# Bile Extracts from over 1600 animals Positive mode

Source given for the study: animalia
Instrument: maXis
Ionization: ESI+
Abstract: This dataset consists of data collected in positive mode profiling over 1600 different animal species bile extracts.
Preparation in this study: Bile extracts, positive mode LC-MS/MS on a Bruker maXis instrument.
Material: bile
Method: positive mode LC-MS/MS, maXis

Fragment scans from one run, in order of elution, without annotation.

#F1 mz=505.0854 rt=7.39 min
> 149.041(153)
> 167.024(84)
> 167.054(663)
> 168.058(78)
> 299.064(81)
> 400.984(309)
> 401.984(64)
> 402.961(224)
> 403.964(69)
> 404.953(57)
> 418.994(999)
> 419.993(425)
> 420.962(110)
> 420.993(221)

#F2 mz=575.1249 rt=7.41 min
> 223.068(62)
> 224.065(74)
> 225.062(130)
> 226.049(59)
> 227.030(60)
> 228.035(40)
> 249.060(29)
> 299.066(77)
> 300.072(58)
> 301.061(69)
> 302.043(29)
> 357.052(28)
> 573.160(30)
> 575.123(999)

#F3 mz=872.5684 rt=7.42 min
> 121.062(12)
> 140.999(14)
> 223.078(13)
> 225.092(20)
> 259.101(12)
> 303.230(36)
> 305.243(295)
> 306.247(63)
> 423.252(19)
> 472.121(11)
> 472.301(999)
> 473.303(269)
> 474.309(46)
> 872.565(44)

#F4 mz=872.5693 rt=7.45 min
> 140.997(13)
> 225.095(29)
> 245.153(12)
> 287.237(13)
> 305.244(350)
> 306.247(64)
> 423.251(13)
> 425.267(19)
> 472.302(999)
> 473.304(300)
> 474.306(50)
> 872.568(56)

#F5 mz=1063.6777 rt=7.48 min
> 185.038(14)
> 272.084(16)
> 318.090(120)
> 319.096(19)
> 332.105(999)
> 333.108(208)
> 334.111(46)
> 335.106(14)
> 614.363(10)
> 1063.677(63)

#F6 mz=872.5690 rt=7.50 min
> 140.997(12)
> 305.243(310)
> 306.246(62)
> 423.253(12)
> 472.301(999)
> 473.305(285)
> 474.309(49)
> 872.572(52)

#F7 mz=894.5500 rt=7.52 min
> 327.229(15)
> 329.240(28)
> 414.298(23)
> 445.236(15)
> 472.303(127)
> 473.312(27)
> 492.267(27)
> 494.284(999)
> 495.287(316)
> 496.294(49)
> 890.642(22)
> 891.649(15)
> 892.031(20)
> 893.014(22)

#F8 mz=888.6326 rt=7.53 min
> 305.249(32)
> 435.241(43)
> 472.308(155)
> 473.279(38)
> 473.315(53)
> 474.118(35)
> 474.320(31)
> 485.364(46)
> 488.268(38)
> 492.263(48)
> 494.276(42)
> 885.543(38)
> 886.603(60)
> 888.634(999)

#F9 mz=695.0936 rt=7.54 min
> 167.055(35)
> 223.060(26)
> 225.044(45)
> 226.046(24)
> 351.226(136)
> 352.231(36)
> 353.243(30)
> 365.306(53)
> 433.032(23)
> 544.550(31)
> 635.286(26)
> 693.052(25)
> 693.139(39)
> 695.095(999)

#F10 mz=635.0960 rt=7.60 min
> 167.054(53)
> 185.032(50)
> 213.066(55)
> 327.225(540)
> 328.229(237)
> 329.217(48)
> 349.227(33)
> 351.091(32)
> 351.228(999)
> 352.179(48)
> 352.224(249)
> 353.224(79)
> 534.976(56)
> 633.136(58)

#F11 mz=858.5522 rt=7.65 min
> 146.981(57)
> 184.069(51)
> 291.228(452)
> 292.233(89)
> 472.171(31)
> 472.302(999)
> 473.308(274)
> 474.308(54)
> 503.365(34)
> 673.515(43)
> 797.516(31)
> 856.530(24)
> 856.582(25)
> 858.553(76)

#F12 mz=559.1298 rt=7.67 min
> 223.062(24)
> 225.050(28)
> 226.046(17)
> 227.040(23)
> 286.011(14)
> 287.005(16)
> 299.066(14)
> 300.067(16)
> 301.059(27)
> 302.063(13)
> 356.063(14)
> 357.066(19)
> 358.063(14)
> 559.130(999)

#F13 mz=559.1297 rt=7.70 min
> 224.058(21)
> 225.047(55)
> 226.039(15)
> 227.036(33)
> 285.014(21)
> 287.012(28)
> 299.067(20)
> 300.069(17)
> 301.060(33)
> 302.062(16)
> 305.012(16)
> 355.070(18)
> 357.075(36)
> 559.131(999)

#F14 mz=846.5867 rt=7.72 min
> 184.072(83)
> 239.110(12)
> 299.053(12)
> 319.201(15)
> 341.307(17)
> 381.302(14)
> 401.271(13)
> 414.289(38)
> 415.310(16)
> 450.265(27)
> 454.292(91)
> 844.337(22)
> 844.947(14)
> 846.586(999)

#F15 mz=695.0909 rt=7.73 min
> 167.038(54)
> 184.077(197)
> 185.075(50)
> 223.060(48)
> 282.286(41)
> 327.224(41)
> 335.248(45)
> 369.075(38)
> 494.283(39)
> 536.954(45)
> 692.472(41)
> 693.077(56)
> 693.115(58)
> 695.091(999)

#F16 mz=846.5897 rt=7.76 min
> 184.071(216)
> 365.321(96)
> 401.259(127)
> 414.222(67)
> 414.296(303)
> 415.306(125)
> 430.294(109)
> 448.299(141)
> 830.607(94)
> 844.388(68)
> 844.577(78)
> 844.904(84)
> 845.084(999)
> 846.595(874)

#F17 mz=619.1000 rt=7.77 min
> 287.940(58)
> 331.945(119)
> 351.957(58)
> 373.958(57)
> 393.971(159)
> 413.980(128)
> 415.967(134)
> 455.987(164)
> 457.981(72)
> 475.997(170)
> 477.986(271)
> 540.004(601)
> 558.019(225)
> 619.097(999)

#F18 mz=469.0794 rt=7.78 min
> 175.147(503)
> 181.086(496)
> 184.078(611)
> 201.161(654)
> 220.204(503)
> 397.261(575)
> 414.312(589)
> 415.300(489)
> 425.253(524)
> 454.272(992)
> 454.299(999)

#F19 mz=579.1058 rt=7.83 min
> 147.060(59)
> 149.044(182)
> 167.056(999)
> 168.057(168)
> 239.093(133)
> 299.059(188)
> 359.025(171)
> 361.027(56)
> 400.976(70)
> 418.995(232)
> 419.998(90)
> 458.974(60)
> 475.007(238)
> 493.013(79)

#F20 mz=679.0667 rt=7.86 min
> 167.055(101)
> 168.057(36)
> 200.949(67)
> 272.025(35)
> 341.228(41)
> 454.299(46)
> 535.966(45)
> 536.958(120)
> 537.976(67)
> 554.963(53)
> 619.107(69)
> 627.044(37)
> 677.409(38)
> 679.059(999)

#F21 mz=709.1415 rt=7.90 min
> 124.989(70)
> 148.031(72)
> 167.055(72)
> 184.073(517)
> 185.075(138)
> 263.163(79)
> 296.328(87)
> 299.053(78)
> 299.193(94)
> 443.338(72)
> 472.299(105)
> 545.329(96)
> 707.163(106)
> 709.134(999)

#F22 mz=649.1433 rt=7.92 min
> 134.995(31)
> 184.069(34)
> 227.035(33)
> 236.986(22)
> 287.005(23)
> 299.061(31)
> 301.066(46)
> 302.058(23)
> 356.069(41)
> 647.168(28)
> 647.352(24)
> 647.389(48)
> 647.435(22)
> 649.142(999)

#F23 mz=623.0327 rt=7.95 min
> 289.942(89)
> 331.950(87)
> 351.955(120)
> 393.970(236)
> 413.977(145)
> 415.970(143)
> 455.984(245)
> 457.989(104)
> 475.994(244)
> 477.987(294)
> 540.002(862)
> 558.016(305)
> 621.090(128)
> 623.031(999)

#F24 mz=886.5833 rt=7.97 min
> 319.258(383)
> 320.260(88)
> 321.262(15)
> 437.220(12)
> 437.275(27)
> 472.164(23)
> 472.302(999)
> 473.304(275)
> 474.311(49)
> 886.588(45)

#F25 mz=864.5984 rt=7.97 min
> 245.224(358)
> 263.237(577)
> 264.244(111)
> 295.254(121)
> 365.251(432)
> 366.251(135)
> 397.279(262)
> 415.284(999)
> 416.292(208)
> 417.289(104)
> 472.301(145)
> 473.307(83)
> 861.142(99)
> 861.595(132)

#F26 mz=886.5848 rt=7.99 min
> 319.259(480)
> 320.260(100)
> 321.268(16)
> 437.268(17)
> 472.302(999)
> 473.303(256)
> 474.308(51)
> 886.594(47)

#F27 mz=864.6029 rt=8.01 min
> 245.224(385)
> 263.235(650)
> 264.236(179)
> 295.264(285)
> 365.249(541)
> 366.257(104)
> 397.275(309)
> 415.285(999)
> 416.285(274)
> 472.301(258)
> 473.307(169)
> 860.593(125)
> 861.144(141)
> 861.606(161)

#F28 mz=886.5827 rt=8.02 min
> 319.259(422)
> 320.262(91)
> 437.268(15)
> 472.301(999)
> 473.304(278)
> 474.306(46)
> 886.581(43)

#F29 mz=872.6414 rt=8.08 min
> 184.072(16)
> 199.148(5)
> 454.293(6)
> 464.269(6)
> 465.280(7)
> 472.302(149)
> 473.302(40)
> 474.308(7)
> 870.630(7)
> 872.641(999)

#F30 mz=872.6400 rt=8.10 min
> 140.997(7)
> 167.056(8)
> 184.071(25)
> 241.084(8)
> 414.298(8)
> 464.267(8)
> 472.301(150)
> 473.259(12)
> 473.311(29)
> 474.314(9)
> 869.182(7)
> 869.494(8)
> 870.628(16)
> 872.640(999)

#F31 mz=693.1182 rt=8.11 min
> 173.134(45)
> 175.106(47)
> 184.074(72)
> 200.900(46)
> 224.040(58)
> 233.184(49)
> 284.995(46)
> 355.253(52)
> 361.033(65)
> 433.041(50)
> 645.318(48)
> 691.457(51)
> 691.534(60)
> 693.119(999)

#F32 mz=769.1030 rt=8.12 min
> 184.073(999)
> 185.078(91)
> 238.023(20)
> 356.268(19)
> 486.294(24)
> 494.305(30)
> 651.398(27)
> 709.447(19)
> 750.350(22)
> 766.537(19)
> 767.058(24)
> 767.114(70)
> 767.161(92)
> 769.092(516)

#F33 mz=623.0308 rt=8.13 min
> 274.926(111)
> 331.960(144)
> 393.960(124)
> 413.974(125)
> 415.970(244)
> 455.994(161)
> 475.989(295)
> 477.983(431)
> 540.004(817)
> 541.007(124)
> 558.022(303)
> 620.097(188)
> 621.104(191)
> 623.037(999)

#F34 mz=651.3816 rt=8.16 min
> 104.991(70)
> 132.967(45)
> 132.986(46)
> 205.010(45)
> 209.048(51)
> 220.986(60)
> 221.008(74)
> 223.021(208)
> 414.304(97)
> 452.355(68)
> 454.306(111)
> 467.091(47)
> 649.108(129)
> 651.388(999)

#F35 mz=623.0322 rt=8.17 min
> 289.942(95)
> 331.953(172)
> 353.950(85)
> 393.973(258)
> 413.971(175)
> 415.977(158)
> 455.984(250)
> 475.997(152)
> 477.990(451)
> 540.008(999)
> 541.004(141)
> 557.963(102)
> 558.019(406)
> 623.034(882)

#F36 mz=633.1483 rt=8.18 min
> 167.058(19)
> 199.017(19)
> 200.024(18)
> 223.062(30)
> 225.037(26)
> 226.950(17)
> 301.060(35)
> 356.064(19)
> 357.059(24)
> 358.067(20)
> 373.093(20)
> 494.272(17)
> 630.394(21)
> 633.148(999)

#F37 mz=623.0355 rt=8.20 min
> 226.949(109)
> 269.936(110)
> 393.977(108)
> 413.974(108)
> 415.974(110)
> 455.991(379)
> 475.988(179)
> 477.991(513)
> 478.987(120)
> 539.909(100)
> 540.008(999)
> 541.014(171)
> 558.014(340)
> 623.032(821)

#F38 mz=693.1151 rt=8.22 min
> 106.065(19)
> 170.056(17)
> 184.075(36)
> 226.952(28)
> 299.066(27)
> 301.152(17)
> 302.212(18)
> 362.030(17)
> 413.250(43)
> 419.989(19)
> 420.998(32)
> 431.268(20)
> 689.519(16)
> 693.118(999)

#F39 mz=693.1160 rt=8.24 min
> 128.957(31)
> 130.958(30)
> 158.970(40)
> 184.075(87)
> 216.926(60)
> 226.952(51)
> 286.952(31)
> 356.976(29)
> 364.324(36)
> 413.225(29)
> 413.272(54)
> 494.272(30)
> 622.067(33)
> 693.118(999)

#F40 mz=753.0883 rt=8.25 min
> 146.983(47)
> 158.960(40)
> 184.072(69)
> 216.921(40)
> 337.264(64)
> 393.303(42)
> 413.161(43)
> 413.262(258)
> 414.251(62)
> 472.310(39)
> 570.513(45)
> 750.545(39)
> 751.524(62)
> 753.085(999)

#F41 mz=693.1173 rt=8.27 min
> 167.058(16)
> 169.050(25)
> 184.070(27)
> 216.924(22)
> 223.059(13)
> 226.944(13)
> 300.070(14)
> 353.242(13)
> 360.322(58)
> 417.024(16)
> 690.499(13)
> 691.175(18)
> 691.413(20)
> 693.118(999)

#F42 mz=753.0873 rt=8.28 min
> 184.065(41)
> 200.956(34)
> 301.079(32)
> 301.139(86)
> 302.148(45)
> 340.280(35)
> 413.265(999)
> 414.267(277)
> 415.264(60)
> 454.282(32)
> 570.528(36)
> 751.493(33)
> 751.538(53)
> 753.097(435)

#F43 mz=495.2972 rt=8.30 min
> 135.008(22)
> 184.073(247)
> 184.886(21)
> 185.054(19)
> 258.112(41)
> 313.094(18)
> 313.202(18)
> 360.304(18)
> 495.300(999)

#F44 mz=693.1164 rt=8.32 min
> 158.962(12)
> 167.065(9)
> 184.040(11)
> 184.074(105)
> 185.068(12)
> 216.927(16)
> 225.041(28)
> 226.954(35)
> 284.988(13)
> 357.282(9)
> 360.315(16)
> 689.515(15)
> 690.518(13)
> 693.117(999)

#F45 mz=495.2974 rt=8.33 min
> 104.105(95)
> 125.000(45)
> 166.004(47)
> 183.986(43)
> 184.072(300)
> 184.888(122)
> 216.093(51)
> 226.948(76)
> 360.289(49)
> 493.336(52)
> 495.292(999)

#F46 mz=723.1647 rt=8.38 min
> 104.098(22)
> 124.997(23)
> 184.072(999)
> 185.042(31)
> 185.074(141)
> 226.959(27)
> 244.979(39)
> 437.179(21)
> 494.288(19)
> 540.510(18)
> 721.161(27)
> 721.211(56)
> 721.522(264)
> 723.161(572)

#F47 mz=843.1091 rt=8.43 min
> 109.065(36)
> 183.034(27)
> 184.076(251)
> 185.106(54)
> 200.953(69)
> 226.904(26)
> 226.950(54)
> 242.941(33)
> 339.259(29)
> 414.281(32)
> 465.234(30)
> 476.281(42)
> 841.135(81)
> 843.116(999)

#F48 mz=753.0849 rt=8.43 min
> 184.072(140)
> 226.953(65)
> 337.269(92)
> 339.286(86)
> 454.292(178)
> 470.277(90)
> 494.264(78)
> 570.517(127)
> 571.522(82)
> 613.558(70)
> 694.480(78)
> 750.511(79)
> 751.519(68)
> 753.084(999)

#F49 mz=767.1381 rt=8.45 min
> 184.031(52)
> 184.072(600)
> 185.068(28)
> 200.947(29)
> 226.950(60)
> 339.276(31)
> 420.994(29)
> 473.325(25)
> 494.242(29)
> 494.294(41)
> 495.294(42)
> 765.394(62)
> 765.551(833)
> 767.140(999)

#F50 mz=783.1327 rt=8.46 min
> 146.982(134)
> 147.996(68)
> 184.072(943)
> 200.954(44)
> 446.915(43)
> 473.296(74)
> 473.341(43)
> 486.258(113)
> 526.236(59)
> 577.523(65)
> 599.513(84)
> 723.491(63)
> 781.177(72)
> 783.130(999)

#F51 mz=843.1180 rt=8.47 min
> 158.962(59)
> 184.070(209)
> 200.936(42)
> 226.947(90)
> 230.153(55)
> 319.242(45)
> 336.927(50)
> 355.055(46)
> 368.862(51)
> 441.297(46)
> 477.026(45)
> 494.296(58)
> 841.133(74)
> 843.122(999)

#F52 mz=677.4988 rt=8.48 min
> 115.071(11)
> 135.001(13)
> 184.074(90)
> 185.076(21)
> 200.953(117)
> 215.088(20)
> 216.088(15)
> 268.929(12)
> 336.846(12)
> 336.895(25)
> 336.923(25)
> 427.330(17)
> 494.284(14)
> 677.495(999)

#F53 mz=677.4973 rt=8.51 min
> 115.038(12)
> 135.001(16)
> 158.965(13)
> 171.067(17)
> 184.073(57)
> 200.949(89)
> 226.953(18)
> 256.212(13)
> 270.972(16)
> 336.921(18)
> 544.263(20)
> 675.453(22)
> 675.524(17)
> 677.494(999)

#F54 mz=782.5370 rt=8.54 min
> 146.983(160)
> 184.072(367)
> 351.223(64)
> 436.276(40)
> 454.293(999)
> 455.293(403)
> 456.302(42)
> 486.261(37)
> 577.524(40)
> 599.464(42)
> 599.504(75)
> 723.499(68)
> 780.546(50)
> 782.533(538)

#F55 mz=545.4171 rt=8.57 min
> 104.097(22)
> 127.037(22)
> 158.957(25)
> 171.068(18)
> 184.076(20)
> 199.093(34)
> 206.894(19)
> 226.876(31)
> 247.089(20)
> 293.129(18)
> 419.276(51)
> 487.283(42)
> 543.524(27)
> 545.417(999)

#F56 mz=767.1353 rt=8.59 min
> 146.981(26)
> 158.968(26)
> 167.056(20)
> 184.073(343)
> 226.951(57)
> 240.105(22)
> 268.943(18)
> 476.006(22)
> 476.276(18)
> 494.282(91)
> 720.555(22)
> 765.425(19)
> 765.548(96)
> 767.137(999)

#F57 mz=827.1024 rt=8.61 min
> 135.004(47)
> 158.964(43)
> 184.074(334)
> 201.172(47)
> 216.922(41)
> 226.948(69)
> 352.867(45)
> 379.300(77)
> 381.313(46)
> 823.534(68)
> 823.588(139)
> 824.597(105)
> 825.553(80)
> 827.103(999)

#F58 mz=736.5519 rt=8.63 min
> 149.132(132)
> 158.077(184)
> 161.129(131)
> 175.148(127)
> 184.072(991)
> 201.165(453)
> 215.181(319)
> 238.145(162)
> 321.254(179)
> 339.267(462)
> 414.297(999)
> 415.303(311)
> 734.524(157)
> 736.546(163)

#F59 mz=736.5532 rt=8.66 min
> 158.966(89)
> 184.073(999)
> 185.074(152)
> 201.161(232)
> 202.164(93)
> 215.180(173)
> 321.255(98)
> 339.267(370)
> 414.302(524)
> 415.305(134)
> 452.279(251)
> 453.284(103)
> 560.497(99)
> 736.552(292)

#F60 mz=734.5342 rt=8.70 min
> 184.072(315)
> 185.077(30)
> 226.951(20)
> 379.262(21)
> 414.294(29)
> 436.279(56)
> 452.274(29)
> 454.291(999)
> 455.295(331)
> 456.301(60)
> 476.275(20)
> 659.495(20)
> 660.508(15)
> 734.534(917)

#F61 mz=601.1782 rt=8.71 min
> 127.037(68)
> 135.001(63)
> 142.936(54)
> 167.056(83)
> 192.916(62)
> 200.945(87)
> 276.192(173)
> 277.182(54)
> 299.046(58)
> 301.064(83)
> 302.058(51)
> 319.223(56)
> 360.057(61)
> 601.178(999)

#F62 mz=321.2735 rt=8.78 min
> 108.067(120)
> 109.074(281)
> 110.078(48)
> 111.072(42)
> 122.062(48)
> 123.082(61)
> 136.096(61)
> 184.882(139)
> 185.881(73)
> 275.252(42)
> 291.279(65)
> 304.282(75)
> 319.237(97)
> 319.308(999)

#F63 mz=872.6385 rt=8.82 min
> 184.076(39)
> 200.958(44)
> 226.957(75)
> 270.980(34)
> 325.219(30)
> 326.900(37)
> 414.288(35)
> 464.222(38)
> 465.283(29)
> 472.303(453)
> 473.298(103)
> 494.223(30)
> 870.968(31)
> 872.642(999)

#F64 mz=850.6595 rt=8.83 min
> 215.180(99)
> 255.211(86)
> 339.270(86)
> 365.319(283)
> 366.323(126)
> 383.331(258)
> 384.326(85)
> 414.216(101)
> 414.294(999)
> 415.292(262)
> 432.307(129)
> 476.273(178)
> 782.537(258)
> 783.528(76)

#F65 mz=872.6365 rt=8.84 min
> 184.069(66)
> 226.950(130)
> 298.023(54)
> 336.924(60)
> 362.917(107)
> 394.888(57)
> 430.916(81)
> 472.294(117)
> 473.301(65)
> 732.497(74)
> 870.379(74)
> 870.620(58)
> 871.102(230)
> 872.632(999)

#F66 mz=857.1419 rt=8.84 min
> 174.947(91)
> 200.947(95)
> 218.916(73)
> 226.947(192)
> 305.255(85)
> 314.974(79)
> 378.922(75)
> 472.303(97)
> 474.263(85)
> 854.561(71)
> 855.055(77)
> 855.161(116)
> 855.206(112)
> 857.149(999)

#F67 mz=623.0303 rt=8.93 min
> 226.951(180)
> 331.952(186)
> 351.959(145)
> 393.962(288)
> 413.985(130)
> 415.970(160)
> 455.986(178)
> 475.997(265)
> 477.994(628)
> 494.276(143)
> 540.005(999)
> 541.028(199)
> 558.016(258)
> 623.032(700)

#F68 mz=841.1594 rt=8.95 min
> 184.073(105)
> 200.949(149)
> 226.951(578)
> 294.942(69)
> 327.225(99)
> 349.207(92)
> 362.896(84)
> 362.928(157)
> 430.913(117)
> 494.262(78)
> 781.191(87)
> 837.177(66)
> 837.225(69)
> 841.160(999)

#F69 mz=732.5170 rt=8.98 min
> 184.070(57)
> 200.955(22)
> 226.955(16)
> 299.060(13)
> 452.274(13)
> 454.215(12)
> 454.287(59)
> 476.140(26)
> 476.274(999)
> 477.184(14)
> 477.277(310)
> 478.275(36)
> 732.515(463)

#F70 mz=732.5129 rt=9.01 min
> 98.023(13)
> 184.073(38)
> 379.252(18)
> 414.300(39)
> 415.299(24)
> 436.235(16)
> 436.277(37)
> 454.146(22)
> 454.291(999)
> 455.292(35)
> 476.276(222)
> 477.277(74)
> 661.516(19)
> 732.513(136)

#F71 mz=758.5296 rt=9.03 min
> 184.071(74)
> 476.273(999)
> 477.276(310)
> 478.279(33)
> 758.530(506)

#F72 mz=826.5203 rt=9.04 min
> 216.925(21)
> 226.951(24)
> 476.172(47)
> 476.274(740)
> 477.281(125)
> 478.278(40)
> 758.360(35)
> 758.528(999)
> 759.308(23)
> 759.404(18)
> 759.538(430)
> 760.477(30)
> 760.531(59)
> 761.544(20)

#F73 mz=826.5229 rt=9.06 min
> 184.071(42)
> 226.949(75)
> 476.194(69)
> 476.272(602)
> 477.278(178)
> 494.294(37)
> 620.250(31)
> 758.285(32)
> 758.379(51)
> 758.532(999)
> 759.409(47)
> 759.541(444)
> 760.537(141)
> 761.529(30)

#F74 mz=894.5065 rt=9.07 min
> 158.961(30)
> 216.898(36)
> 226.947(60)
> 332.106(84)
> 333.105(42)
> 356.067(37)
> 476.275(625)
> 477.272(187)
> 478.298(36)
> 494.281(49)
> 758.344(42)
> 758.532(999)
> 759.534(417)
> 760.526(125)

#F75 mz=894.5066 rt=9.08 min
> 216.921(76)
> 226.958(54)
> 272.076(52)
> 325.211(55)
> 332.107(270)
> 356.069(68)
> 476.275(561)
> 477.278(202)
> 494.276(104)
> 758.428(101)
> 758.532(999)
> 759.413(56)
> 759.538(413)
> 760.540(183)

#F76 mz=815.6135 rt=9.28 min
> 119.083(25)
> 184.068(55)
> 216.926(26)
> 300.070(38)
> 318.303(25)
> 365.261(24)
> 463.212(24)
> 494.282(49)
> 812.209(25)
> 813.121(29)
> 813.489(22)
> 813.546(34)
> 813.614(82)
> 815.618(999)

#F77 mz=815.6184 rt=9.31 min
> 184.070(37)
> 270.973(33)
> 299.067(30)
> 327.200(37)
> 327.223(33)
> 416.284(22)
> 812.080(21)
> 813.153(38)
> 813.191(33)
> 813.339(29)
> 813.496(21)
> 813.576(29)
> 813.614(39)
> 815.612(999)

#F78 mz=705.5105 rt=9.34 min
> 140.017(75)
> 140.994(135)
> 158.969(48)
> 184.068(166)
> 200.952(45)
> 226.952(256)
> 305.243(999)
> 306.245(193)
> 307.253(48)
> 327.196(60)
> 327.220(75)
> 328.221(61)
> 422.270(52)
> 423.236(51)

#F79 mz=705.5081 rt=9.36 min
> 135.004(36)
> 140.007(74)
> 140.995(189)
> 158.965(125)
> 158.998(43)
> 184.063(183)
> 226.953(232)
> 294.936(33)
> 305.243(999)
> 306.242(140)
> 328.225(84)
> 362.926(39)
> 423.254(37)
> 705.517(87)

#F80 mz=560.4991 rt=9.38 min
> 135.007(34)
> 158.962(52)
> 200.951(49)
> 216.923(44)
> 226.954(90)
> 229.002(24)
> 494.104(30)
> 494.195(35)
> 494.287(636)
> 495.284(128)
> 527.727(47)
> 558.528(24)
> 558.581(26)
> 560.494(999)

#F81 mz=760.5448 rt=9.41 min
> 158.959(15)
> 184.069(43)
> 216.924(47)
> 218.917(12)
> 226.948(52)
> 327.229(19)
> 349.215(24)
> 476.130(17)
> 476.273(999)
> 477.192(24)
> 477.279(254)
> 478.283(53)
> 758.504(16)
> 760.545(423)

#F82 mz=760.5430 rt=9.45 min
> 184.070(104)
> 216.921(90)
> 226.948(123)
> 349.207(34)
> 352.900(24)
> 454.266(22)
> 454.300(30)
> 476.129(30)
> 476.271(999)
> 477.113(24)
> 477.271(285)
> 478.279(53)
> 758.517(24)
> 760.545(467)

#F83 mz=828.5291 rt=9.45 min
> 216.923(115)
> 218.922(105)
> 226.949(506)
> 352.901(107)
> 420.877(112)
> 476.271(919)
> 477.271(238)
> 760.414(115)
> 760.534(999)
> 761.545(609)
> 762.550(148)
> 825.123(111)
> 825.168(133)
> 826.146(229)

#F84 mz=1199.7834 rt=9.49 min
> 494.301(18)
> 673.467(19)
> 725.578(18)
> 729.318(21)
> 1197.766(77)
> 1199.776(999)

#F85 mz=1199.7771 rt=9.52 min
> 95.855(33)
> 349.210(34)
> 362.930(33)
> 372.098(33)
> 477.249(36)
> 494.189(31)
> 494.288(40)
> 591.820(30)
> 725.597(39)
> 726.521(44)
> 760.553(79)
> 1197.760(52)
> 1197.811(52)
> 1199.776(999)

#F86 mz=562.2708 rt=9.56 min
> 216.917(120)
> 232.994(46)
> 289.879(48)
> 494.171(74)
> 494.283(999)
> 495.196(71)
> 495.238(60)
> 495.279(306)
> 496.287(79)
> 559.445(125)
> 559.510(92)
> 560.440(52)
> 560.513(107)

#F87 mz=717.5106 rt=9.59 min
> 158.972(75)
> 200.940(93)
> 226.948(180)
> 244.970(72)
> 317.239(162)
> 319.260(999)
> 320.225(104)
> 320.261(123)
> 327.228(130)
> 341.240(104)
> 494.243(97)
> 494.290(112)
> 715.539(100)
> 717.502(91)

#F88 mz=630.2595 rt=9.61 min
> 158.964(73)
> 206.896(35)
> 216.919(39)
> 218.908(34)
> 226.949(100)
> 494.287(999)
> 495.246(63)
> 495.286(203)
> 496.288(67)
> 560.508(41)
> 562.424(38)
> 563.515(35)
> 617.563(36)
> 627.464(49)

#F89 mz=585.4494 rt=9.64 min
> 132.989(64)
> 135.009(66)
> 175.959(77)
> 176.037(74)
> 176.068(88)
> 184.889(67)
> 226.953(170)
> 243.928(80)
> 264.269(164)
> 315.015(62)
> 333.170(71)
> 500.391(65)
> 529.386(158)
> 585.445(999)

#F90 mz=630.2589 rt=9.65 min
> 158.965(102)
> 200.946(76)
> 216.909(40)
> 226.922(40)
> 226.951(192)
> 299.133(54)
> 377.196(48)
> 437.225(41)
> 447.329(40)
> 494.156(49)
> 494.280(999)
> 495.289(263)
> 496.276(40)
> 562.517(88)

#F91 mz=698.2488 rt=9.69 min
> 134.998(102)
> 158.960(151)
> 162.050(73)
> 200.947(147)
> 216.912(88)
> 218.914(110)
> 226.947(465)
> 311.279(80)
> 327.220(77)
> 362.931(111)
> 494.286(999)
> 495.287(328)
> 496.296(73)
> 630.246(119)
